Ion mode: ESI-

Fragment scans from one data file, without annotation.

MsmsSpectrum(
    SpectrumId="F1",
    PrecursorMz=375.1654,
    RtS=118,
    peaks=[(57.2391,100),(70.7293,82),(284.4663,81)]
)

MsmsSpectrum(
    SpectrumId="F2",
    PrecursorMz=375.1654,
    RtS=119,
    peaks=[(50.5788,19),(53.4336,21),(54.3295,24),(59.0128,22),(59.3603,19),(68.4133,19),(100.3805,22),(130.6178,19),(139.6766,21),(146.3058,21),(216.3892,100),(216.4134,32)]
)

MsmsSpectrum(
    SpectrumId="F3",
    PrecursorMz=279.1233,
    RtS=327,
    peaks=[(133.0620,89),(136.9120,100),(149.9933,92),(210.0830,89),(226.7525,90)]
)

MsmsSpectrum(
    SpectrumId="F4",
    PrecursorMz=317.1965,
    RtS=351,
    peaks=[(92.9187,8),(112.9841,100),(136.9086,20),(194.8149,4),(231.7546,5)]
)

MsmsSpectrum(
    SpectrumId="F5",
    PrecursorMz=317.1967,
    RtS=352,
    peaks=[(92.9180,4),(112.9842,100),(136.9082,13),(180.8976,4),(220.7421,3),(290.3572,2)]
)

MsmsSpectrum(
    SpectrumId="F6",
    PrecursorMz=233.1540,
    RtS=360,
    peaks=[(136.9316,5),(193.8815,5),(220.7603,5),(225.7667,4),(233.1542,100)]
)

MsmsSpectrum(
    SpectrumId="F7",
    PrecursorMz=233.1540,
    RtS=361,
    peaks=[(62.0481,2),(136.9305,3),(139.9252,2),(164.9258,9),(220.7440,3),(233.1541,100)]
)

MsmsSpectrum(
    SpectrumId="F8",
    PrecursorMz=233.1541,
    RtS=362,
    peaks=[(85.8996,3),(136.9304,8),(220.7447,4),(233.1540,100)]
)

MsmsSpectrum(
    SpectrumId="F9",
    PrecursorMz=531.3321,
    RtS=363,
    peaks=[(70.9528,79),(118.9325,81),(128.1612,95),(153.0885,94),(159.1743,78),(271.2336,77),(451.8912,100)]
)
